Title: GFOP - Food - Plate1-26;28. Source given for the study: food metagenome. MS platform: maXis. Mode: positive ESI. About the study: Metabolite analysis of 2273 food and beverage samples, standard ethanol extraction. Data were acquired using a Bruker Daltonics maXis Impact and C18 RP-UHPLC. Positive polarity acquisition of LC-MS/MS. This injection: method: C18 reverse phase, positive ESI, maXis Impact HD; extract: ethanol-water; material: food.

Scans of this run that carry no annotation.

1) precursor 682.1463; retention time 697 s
117.093 (6.5); 157.125 (3.9); 309.288 (6.1); 389.266 (3.8); 447.298 (4.1);
678.462 (6.3); 678.714 (9.8); 678.960 (7.3); 679.211 (8.1); 679.484 (100.0);
679.988 (98.5); 680.128 (35.6); 680.478 (63.6); 682.148 (78.3)

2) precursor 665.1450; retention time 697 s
115.079 (47.7); 117.095 (78.1); 157.126 (42.9); 175.138 (79.1); 380.250 (48.1);
389.261 (81.3); 409.269 (46.5); 447.306 (100.0); 525.864 (43.3); 563.389 (58.6);
612.429 (44.6); 661.790 (49.6); 662.125 (98.3); 662.458 (44.8)

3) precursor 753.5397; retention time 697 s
117.093 (4.7); 157.108 (4.2); 157.126 (3.7); 175.138 (3.4); 186.130 (4.3);
309.287 (9.0); 310.292 (3.5); 750.184 (7.5); 750.522 (7.5); 751.050 (3.4);
751.188 (3.4); 751.523 (7.2); 751.849 (5.1); 753.538 (100.0)

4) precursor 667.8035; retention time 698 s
117.094 (2.8); 313.208 (1.8); 380.257 (2.1); 389.261 (1.9); 438.299 (1.9);
438.799 (1.8); 447.305 (2.1); 467.323 (1.8); 563.387 (1.9); 665.485 (11.9);
665.789 (3.8); 665.988 (9.0); 666.126 (2.8); 667.804 (100.0)

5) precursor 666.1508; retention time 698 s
117.094 (73.7); 157.108 (64.1); 175.136 (87.8); 313.208 (78.2); 371.252 (56.8);
389.260 (98.8); 409.275 (72.4); 438.299 (84.1); 438.804 (54.9); 447.301 (100.0);
496.342 (54.9); 505.348 (78.5); 563.390 (63.4); 621.435 (51.7)

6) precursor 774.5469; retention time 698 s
101.062 (2.6); 157.126 (3.3); 175.139 (2.4); 184.080 (5.6); 309.288 (9.9);
639.513 (15.3); 640.509 (5.4); 770.870 (3.4); 771.538 (2.9); 771.867 (3.0);
772.541 (3.5); 772.865 (4.6); 773.044 (2.6); 774.546 (100.0)

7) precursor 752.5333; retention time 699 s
99.083 (1.4); 101.063 (1.4); 115.079 (1.5); 157.126 (3.3); 309.287 (7.3);
310.289 (1.6); 639.513 (1.4); 731.174 (1.3); 749.510 (1.6); 749.846 (2.0);
750.178 (3.1); 750.531 (4.1); 750.856 (2.4); 752.534 (100.0)

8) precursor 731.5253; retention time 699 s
117.093 (2.3); 175.138 (2.9); 186.131 (2.8); 309.288 (5.8); 389.261 (1.7);
429.294 (1.7); 728.162 (2.3); 728.507 (3.4); 729.171 (2.1); 729.496 (19.0);
729.760 (1.9); 729.838 (19.3); 730.008 (2.7); 731.525 (100.0)

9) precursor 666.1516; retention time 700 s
117.094 (99.8); 233.182 (56.0); 351.236 (64.3); 380.256 (81.0); 389.261 (92.5);
409.279 (89.7); 438.296 (85.2); 447.307 (99.6); 467.322 (77.7); 467.822 (56.3);
496.341 (69.9); 505.345 (100.0); 563.392 (75.7); 621.432 (94.5)

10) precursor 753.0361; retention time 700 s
99.082 (1.4); 117.095 (1.3); 157.126 (1.8); 309.288 (9.2); 730.850 (1.6);
731.515 (1.9); 749.519 (2.7); 749.851 (3.6); 750.192 (3.4); 750.530 (5.2);
750.854 (2.4); 751.190 (2.0); 751.527 (5.1); 753.035 (100.0)

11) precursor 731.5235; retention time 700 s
117.093 (2.1); 157.125 (1.5); 175.141 (1.4); 186.128 (1.8); 215.150 (1.6);
309.285 (3.5); 727.987 (1.7); 728.494 (2.3); 729.018 (1.5); 729.179 (3.2);
729.500 (11.4); 729.775 (1.4); 729.840 (12.2); 731.522 (100.0)

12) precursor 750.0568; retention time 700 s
157.128 (13.0); 309.286 (45.5); 730.846 (8.1); 745.852 (8.8); 746.190 (24.2);
746.529 (100.0); 746.863 (21.9); 747.029 (40.2); 747.188 (8.6); 747.528 (31.1);
748.012 (19.2); 748.182 (14.0); 748.261 (18.7); 748.514 (31.1)
